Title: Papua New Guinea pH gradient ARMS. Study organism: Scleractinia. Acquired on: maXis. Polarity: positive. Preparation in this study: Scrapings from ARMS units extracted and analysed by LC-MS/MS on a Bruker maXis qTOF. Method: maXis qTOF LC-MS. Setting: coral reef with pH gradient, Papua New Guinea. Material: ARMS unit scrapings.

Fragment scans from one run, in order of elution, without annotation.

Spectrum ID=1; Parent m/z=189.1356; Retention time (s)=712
(119.095 17)
(130.087 7)
(134.125 100)
(135.130 28)
(146.122 19)
(149.152 48)
(149.831 6)
(151.157 22)
(159.121 18)
(173.146 14)
(174.153 24)

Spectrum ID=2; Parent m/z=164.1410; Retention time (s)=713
(93.087 7)
(103.075 8)
(105.073 6)
(106.087 10)
(117.084 8)
(120.099 15)
(121.111 7)
(131.099 9)
(133.108 9)
(134.121 100)
(135.126 57)
(136.029 4)
(136.131 8)
(147.109 3)
(147.131 9)
(148.135 19)
(149.127 5)
(149.146 27)

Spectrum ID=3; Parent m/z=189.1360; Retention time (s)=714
(106.921 10)
(134.119 100)
(135.122 30)
(145.110 18)
(149.146 57)
(150.147 11)
(158.116 12)
(159.125 16)
(160.137 13)
(173.143 12)
(174.142 14)
(175.147 5)
(175.165 9)
(186.148 11)

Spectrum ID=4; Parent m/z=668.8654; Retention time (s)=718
(158.977 24)
(211.102 5)
(226.967 100)
(227.972 15)
(236.193 7)
(250.999 9)
(294.959 10)
(295.970 6)
(355.920 8)
(362.954 27)
(363.949 5)
(364.962 6)
(396.917 9)
(401.981 9)
(422.917 5)
(430.947 57)
(431.940 7)
(432.943 8)
(436.906 9)
(437.209 6)
(443.889 6)
(464.922 8)
(466.271 9)
(483.922 5)
(498.947 20)
(499.944 13)
(511.965 8)
(541.924 8)
(566.932 41)
(568.925 6)
(570.416 9)
(628.299 7)
(634.927 7)
(638.895 8)
(649.051 6)
(666.832 7)

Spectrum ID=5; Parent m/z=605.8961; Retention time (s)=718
(129.999 13)
(158.976 35)
(197.990 23)
(200.968 100)
(216.949 18)
(220.118 11)
(226.969 83)
(230.943 26)
(235.154 14)
(243.951 11)
(245.093 16)
(247.160 10)
(248.975 7)
(249.789 9)
(249.824 8)
(250.000 7)
(253.147 18)
(259.107 15)
(265.937 13)
(265.980 71)
(267.117 15)
(268.980 16)
(270.998 13)
(335.208 15)
(341.214 12)
(362.959 17)
(379.941 14)
(401.977 15)
(434.923 6)
(470.039 10)
(472.960 13)
(487.391 17)
(489.172 10)
(489.467 12)
(519.209 11)
(602.518 10)

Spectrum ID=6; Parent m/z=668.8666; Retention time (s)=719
(158.969 30)
(178.983 8)
(216.930 7)
(226.961 100)
(227.964 10)
(256.969 7)
(265.983 11)
(269.843 5)
(294.945 20)
(326.911 6)
(362.939 60)
(363.941 15)
(365.958 9)
(420.895 8)
(425.164 8)
(428.886 8)
(430.930 42)
(431.946 15)
(437.211 8)
(465.238 9)
(466.242 7)
(498.926 28)
(499.942 8)
(506.974 8)
(566.909 26)
(567.918 5)
(574.191 8)
(599.462 7)
(601.208 8)
(602.497 6)
(634.907 20)
(638.878 8)
(666.490 5)
(666.552 5)
(667.153 12)

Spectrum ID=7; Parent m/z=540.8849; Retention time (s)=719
(129.991 39)
(133.996 14)
(135.007 10)
(143.176 22)
(158.973 16)
(175.961 15)
(184.084 16)
(197.982 27)
(200.961 100)
(202.133 10)
(205.243 7)
(217.091 14)
(226.960 46)
(230.935 10)
(243.940 9)
(255.293 13)
(265.963 25)
(268.958 13)
(282.293 12)
(282.339 9)
(283.294 24)
(294.937 15)
(298.922 18)
(310.936 11)
(337.144 11)
(444.964 10)
(451.284 8)
(480.758 5)
(481.203 7)
(506.576 12)
(517.057 11)
(538.617 10)
(539.304 15)
(539.369 16)

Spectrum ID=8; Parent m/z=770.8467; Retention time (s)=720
(90.978 3)
(158.964 19)
(226.952 100)
(227.952 8)
(244.961 3)
(294.942 14)
(362.930 72)
(363.932 5)
(364.938 3)
(430.914 47)
(431.916 4)
(498.910 7)
(499.891 3)
(634.885 6)
(702.875 4)
(767.488 8)
(768.474 3)

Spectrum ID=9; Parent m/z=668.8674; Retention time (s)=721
(151.154 8)
(158.963 19)
(218.923 9)
(226.952 100)
(227.955 12)
(228.950 9)
(242.934 11)
(244.924 7)
(259.932 8)
(294.939 25)
(297.904 6)
(311.300 7)
(329.904 9)
(358.076 7)
(362.928 33)
(363.930 10)
(369.192 7)
(381.212 6)
(407.848 9)
(414.956 6)
(430.917 51)
(431.908 8)
(437.191 7)
(460.933 7)
(464.894 6)
(478.914 8)
(498.912 38)
(499.906 7)
(502.776 7)
(522.989 10)
(566.892 40)
(567.891 8)
(573.161 9)
(601.280 9)
(634.865 16)
(634.887 14)

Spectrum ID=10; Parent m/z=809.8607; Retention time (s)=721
(129.994 16)
(150.127 100)
(200.953 19)
(226.951 41)
(233.070 10)
(234.104 11)
(265.960 45)
(268.951 11)
(294.938 12)
(295.939 10)
(296.936 14)
(333.956 11)
(334.977 13)
(336.931 30)
(362.864 10)
(362.928 28)
(378.895 9)
(401.932 38)
(404.920 18)
(430.916 33)
(436.863 11)
(441.923 10)
(445.226 9)
(446.872 12)
(446.897 16)
(469.927 27)
(472.897 25)
(498.878 9)
(511.916 9)
(519.359 11)
(540.895 12)
(541.895 11)
(593.856 11)
(641.141 10)
(760.789 11)
(807.564 11)

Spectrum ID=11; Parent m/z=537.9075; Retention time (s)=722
(77.939 19)
(129.985 88)
(130.988 11)
(158.962 59)
(165.920 15)
(197.973 30)
(198.983 17)
(200.947 100)
(216.916 15)
(221.966 15)
(226.953 53)
(235.122 13)
(236.892 14)
(242.915 14)
(243.940 14)
(254.282 16)
(265.950 19)
(268.941 11)
(269.003 13)
(269.075 17)
(277.139 17)
(282.141 19)
(282.275 35)
(282.325 16)
(298.903 14)
(299.299 16)
(310.931 23)
(336.927 10)
(348.896 13)
(391.163 12)
(434.886 7)
(489.809 12)
(492.548 10)
(497.294 13)
(535.316 17)
(536.314 9)

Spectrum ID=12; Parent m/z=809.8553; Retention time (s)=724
(135.101 15)
(150.126 100)
(158.968 26)
(176.973 14)
(200.946 10)
(226.829 13)
(226.949 49)
(265.956 34)
(267.956 13)
(275.199 11)
(294.933 16)
(310.907 16)
(333.940 12)
(334.933 12)
(336.923 30)
(338.966 10)
(352.879 15)
(362.926 36)
(364.921 10)
(387.172 11)
(401.934 40)
(404.914 35)
(430.911 35)
(432.923 10)
(469.922 40)
(470.842 11)
(472.897 32)
(498.879 11)
(534.994 10)
(552.316 10)
(575.042 14)
(575.185 10)
(583.876 11)
(665.730 14)
(709.859 10)
(770.886 15)

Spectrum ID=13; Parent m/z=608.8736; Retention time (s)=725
(158.963 22)
(197.968 13)
(200.950 45)
(201.955 18)
(226.948 100)
(227.958 16)
(239.954 17)
(242.920 9)
(243.937 15)
(265.203 13)
(265.960 48)
(265.997 10)
(266.965 10)
(267.958 13)
(269.990 15)
(306.217 10)
(310.898 11)
(314.992 11)
(336.924 98)
(351.241 14)
(362.926 20)
(379.916 10)
(401.937 21)
(404.920 46)
(420.207 11)
(430.904 13)
(447.880 14)
(460.268 13)
(472.896 11)
(473.890 13)
(479.268 12)
(498.902 11)
(515.891 10)
(579.908 16)
(593.619 11)
(605.925 11)

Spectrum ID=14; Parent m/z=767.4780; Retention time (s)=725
(129.987 6)
(158.962 24)
(200.952 5)
(216.915 6)
(226.950 100)
(228.948 11)
(271.977 5)
(294.937 12)
(326.908 5)
(336.929 7)
(352.895 8)
(353.902 5)
(354.895 6)
(359.899 5)
(362.927 88)
(363.863 5)
(363.931 6)
(401.946 6)
(422.884 6)
(430.913 52)
(431.960 7)
(437.200 7)
(445.269 5)
(488.868 5)
(498.900 14)
(499.906 6)
(566.884 6)
(566.895 6)
(567.899 5)
(570.876 7)
(634.875 10)
(692.854 6)
(719.876 6)
(727.360 6)
(764.509 5)
(767.478 49)

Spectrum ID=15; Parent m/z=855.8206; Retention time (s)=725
(158.965 23)
(200.946 14)
(218.909 17)
(226.950 100)
(227.958 16)
(242.929 26)
(243.941 18)
(265.958 28)
(294.938 18)
(311.930 16)
(362.924 69)
(379.918 15)
(400.754 15)
(430.913 40)
(431.911 15)
(446.899 26)
(447.906 58)
(469.907 15)
(487.454 16)
(498.910 27)
(500.975 18)
(517.896 19)
(530.251 17)
(545.129 15)
(573.499 17)
(574.338 16)
(582.869 28)
(634.870 15)
(663.870 16)
(702.859 15)
(720.624 19)
(728.800 15)
(736.940 16)
(741.870 24)
(788.667 17)
(851.702 20)

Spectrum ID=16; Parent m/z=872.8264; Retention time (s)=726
(226.951 100)
(242.923 25)
(265.969 12)
(294.938 29)
(336.919 19)
(361.034 25)
(362.926 64)
(430.917 42)
(469.905 11)
(479.910 12)
(498.905 33)
(532.483 16)
(532.855 15)
(537.934 13)
(559.161 17)
(559.871 21)
(566.890 58)
(567.906 13)
(663.862 14)
(665.868 14)
(667.837 12)
(673.880 22)
(702.865 33)
(703.884 14)
(703.943 20)
(704.884 28)
(736.776 14)
(737.159 14)
(741.895 15)
(770.838 18)
(772.863 29)
(788.625 15)
(800.696 17)
(801.673 17)
(838.851 21)
(868.810 24)

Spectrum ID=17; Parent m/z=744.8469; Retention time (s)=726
(158.965 28)
(174.931 24)
(200.954 42)
(226.951 61)
(235.139 28)
(259.908 27)
(270.971 26)
(294.942 50)
(336.924 89)
(362.928 33)
(401.946 30)
(402.944 50)
(403.137 22)
(404.916 60)
(430.911 100)
(433.178 32)
(433.230 40)
(434.896 25)
(435.232 33)
(447.898 25)
(469.922 37)
(470.932 27)
(472.900 55)
(480.155 26)
(514.884 35)
(515.956 23)
(538.932 25)
(540.888 26)
(542.899 24)
(579.906 24)
(600.858 27)
(608.871 29)
(647.909 22)
(651.876 27)
(715.912 26)
(741.678 26)

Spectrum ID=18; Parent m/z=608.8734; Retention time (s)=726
(129.995 27)
(135.001 31)
(158.962 27)
(197.981 19)
(200.950 100)
(201.950 9)
(202.956 19)
(226.950 76)
(249.155 8)
(252.961 18)
(265.962 42)
(270.984 18)
(273.115 10)
(294.949 11)
(316.975 6)
(334.903 13)
(336.927 45)
(337.918 12)
(338.943 11)
(349.194 12)
(362.930 27)
(364.928 15)
(366.081 11)
(371.097 14)
(378.905 16)
(404.916 16)
(430.912 11)
(442.918 5)
(446.910 8)
(447.899 8)
(495.145 10)
(502.901 14)
(534.865 11)
(605.428 12)
(606.418 14)

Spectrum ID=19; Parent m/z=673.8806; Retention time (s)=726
(127.110 14)
(129.985 41)
(158.966 41)
(197.975 29)
(200.954 100)
(201.965 19)
(209.134 14)
(226.948 63)
(230.926 18)
(232.899 11)
(265.960 80)
(266.958 11)
(268.939 18)
(294.932 15)
(295.089 18)
(302.205 14)
(308.983 10)
(311.926 12)
(333.951 17)
(336.927 69)
(353.091 10)
(362.927 18)
(404.916 23)
(405.057 21)
(421.908 12)
(422.868 17)
(430.918 19)
(443.923 14)
(513.960 12)
(515.888 11)
(539.251 13)
(558.864 16)
(579.906 14)
(657.131 22)
(670.596 12)
(671.586 11)

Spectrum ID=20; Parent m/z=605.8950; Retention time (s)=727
(129.987 23)
(151.017 17)
(158.967 27)
(197.974 12)
(198.957 9)
(198.977 11)
(200.952 76)
(218.913 11)
(226.950 100)
(230.062 10)
(232.887 9)
(242.916 9)
(243.942 12)
(249.105 13)
(263.120 12)
(265.962 74)
(282.320 13)
(336.925 33)
(362.929 11)
(366.907 10)
(390.888 12)
(393.292 17)
(400.998 11)
(408.916 9)
(431.912 10)
(432.190 11)
(434.894 13)
(436.865 10)
(441.135 11)
(468.892 15)
(478.468 10)
(479.191 12)
(603.422 10)
(603.471 12)
(603.520 11)
(603.564 9)

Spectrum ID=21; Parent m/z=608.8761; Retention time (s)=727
(106.948 12)
(129.993 34)
(135.006 17)
(158.965 17)
(200.950 100)
(201.960 14)
(222.999 19)
(226.952 55)
(242.918 14)
(243.086 14)
(243.941 13)
(258.103 12)
(265.964 40)
(266.962 29)
(267.061 13)
(267.973 20)
(268.964 10)
(276.954 15)
(291.100 12)
(294.938 12)
(305.717 15)
(315.217 12)
(333.949 13)
(336.923 19)
(341.363 12)
(355.099 10)
(362.924 24)
(366.824 15)
(366.889 13)
(381.269 16)
(404.910 13)
(406.915 16)
(408.901 17)
(441.972 19)
(492.073 11)
(569.041 12)

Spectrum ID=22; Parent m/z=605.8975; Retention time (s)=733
(129.987 26)
(158.961 13)
(197.973 13)
(198.958 12)
(200.952 100)
(201.953 15)
(226.952 63)
(229.206 9)
(232.933 13)
(237.963 8)
(265.081 23)
(265.962 60)
(267.807 6)
(268.964 11)
(336.927 16)
(339.941 8)
(352.913 21)
(354.909 8)
(375.941 14)
(378.903 12)
(434.901 16)
(475.341 16)
(502.883 19)
(530.416 12)
(545.538 14)
(582.869 11)
(602.329 10)
(602.725 6)
(603.512 26)

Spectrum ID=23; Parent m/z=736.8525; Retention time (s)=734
(158.964 14)
(226.950 100)
(227.951 6)
(242.932 7)
(294.943 14)
(326.892 7)
(329.246 8)
(362.930 17)
(394.885 8)
(406.919 7)
(430.916 51)
(432.935 8)
(461.916 10)
(465.104 7)
(465.196 7)
(469.083 8)
(498.907 21)
(498.962 8)
(500.934 6)
(505.049 7)
(509.226 10)
(546.844 8)
(558.842 8)
(566.888 20)
(567.882 7)
(568.889 7)
(575.368 9)
(598.102 8)
(600.850 6)
(601.172 8)
(634.880 19)
(636.894 8)
(671.062 8)
(702.866 28)
(702.937 7)
(703.866 6)

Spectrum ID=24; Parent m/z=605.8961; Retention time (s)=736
(104.993 19)
(129.988 40)
(158.965 16)
(162.949 19)
(195.000 15)
(200.952 100)
(200.979 18)
(216.925 13)
(221.972 15)
(226.957 49)
(230.920 12)
(232.062 14)
(242.937 19)
(265.962 84)
(266.964 13)
(267.963 13)
(282.315 15)
(287.954 14)
(294.939 10)
(295.117 13)
(304.976 10)
(330.825 12)
(333.946 10)
(336.917 12)
(353.904 18)
(362.924 17)
(367.137 11)
(430.925 16)
(435.353 12)
(443.928 14)
(473.420 15)
(561.248 13)
(564.397 15)
(603.340 15)
(603.398 15)
(603.511 14)

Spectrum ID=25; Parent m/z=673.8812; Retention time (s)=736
(106.950 16)
(128.952 7)
(129.984 10)
(158.966 37)
(197.973 13)
(200.949 27)
(201.950 10)
(216.925 11)
(226.950 100)
(232.911 12)
(242.930 10)
(261.068 12)
(265.962 55)
(266.960 10)
(267.969 11)
(268.957 11)
(270.972 13)
(285.148 12)
(294.922 7)
(296.932 8)
(334.965 15)
(336.929 29)
(349.105 12)
(362.934 22)
(363.921 12)
(363.948 8)
(369.926 7)
(379.926 12)
(404.924 12)
(422.878 8)
(472.916 8)
(493.929 8)
(502.868 8)
(578.814 12)
(628.888 9)
(666.856 7)

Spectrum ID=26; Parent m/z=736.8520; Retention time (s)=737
(158.963 35)
(226.951 100)
(227.960 11)
(232.896 9)
(289.144 14)
(294.945 10)
(310.927 12)
(328.083 13)
(340.168 15)
(356.157 13)
(362.927 56)
(363.922 13)
(379.910 12)
(394.900 10)
(416.968 12)
(430.871 11)
(430.916 80)
(431.905 10)
(431.938 11)
(437.202 13)
(462.870 16)
(462.955 11)
(463.898 22)
(465.219 13)
(493.022 11)
(498.906 36)
(566.896 18)
(567.887 23)
(573.292 11)
(634.875 25)
(702.867 13)
(703.839 10)
(704.884 12)
(706.846 10)
(716.812 11)
(734.509 10)

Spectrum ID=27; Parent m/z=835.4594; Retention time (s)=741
(158.961 13)
(158.985 5)
(173.075 6)
(226.950 86)
(226.999 6)
(227.955 7)
(242.921 5)
(294.938 18)
(312.959 7)
(319.232 6)
(362.926 77)
(363.925 13)
(393.304 6)
(402.957 6)
(407.866 7)
(420.882 7)
(430.915 100)
(488.862 5)
(492.019 6)
(497.912 7)
(498.904 30)
(516.906 5)
(566.900 25)
(624.820 6)
(624.866 6)
(634.882 12)
(692.829 7)
(706.845 7)
(728.824 6)
(752.525 6)
(767.482 29)
(768.476 11)
(768.494 6)
(768.509 9)
(770.860 9)
(833.719 5)

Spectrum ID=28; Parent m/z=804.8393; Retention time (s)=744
(158.960 32)
(226.950 100)
(227.959 15)
(228.961 20)
(242.924 11)
(243.930 13)
(265.956 11)
(292.163 20)
(294.941 15)
(294.987 16)
(309.007 11)
(362.925 43)
(364.939 11)
(401.348 12)
(401.931 14)
(404.893 19)
(420.878 10)
(430.914 45)
(432.914 11)
(446.905 12)
(465.218 21)
(469.348 14)
(498.897 36)
(508.923 11)
(566.895 22)
(615.888 12)
(634.878 28)
(635.897 15)
(640.835 11)
(669.169 12)
(692.814 12)
(696.076 15)
(702.861 27)
(762.823 11)
(767.474 14)
(801.475 15)

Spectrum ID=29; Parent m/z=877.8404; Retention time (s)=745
(158.959 20)
(217.100 21)
(226.952 100)
(242.922 16)
(257.016 15)
(265.962 25)
(294.946 13)
(336.929 22)
(354.899 17)
(362.922 19)
(363.936 21)
(378.905 14)
(401.933 24)
(403.924 15)
(404.908 20)
(430.920 29)
(431.920 18)
(432.913 15)
(459.902 13)
(469.929 50)
(470.932 15)
(472.907 22)
(482.792 16)
(498.909 19)
(500.914 15)
(537.908 20)
(540.894 25)
(579.862 15)
(605.895 20)
(606.912 16)
(650.873 16)
(719.846 14)
(720.861 14)
(786.848 14)
(803.628 15)
(813.651 18)

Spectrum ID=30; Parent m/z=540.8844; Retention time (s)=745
(129.992 14)
(158.964 11)
(200.950 100)
(215.052 13)
(226.952 49)
(265.960 95)
(266.971 16)
(268.934 11)
(269.999 19)
(270.973 20)
(278.714 5)
(307.180 12)
(310.914 15)
(311.938 9)
(336.927 55)
(337.350 6)
(337.950 6)
(362.927 9)
(363.947 18)
(379.911 9)
(401.935 13)
(402.981 15)
(404.912 13)
(418.863 11)
(430.903 10)
(446.892 12)
(471.001 11)
(471.320 12)
(473.120 9)
(475.256 12)
(538.252 11)
(538.591 13)
(539.241 11)
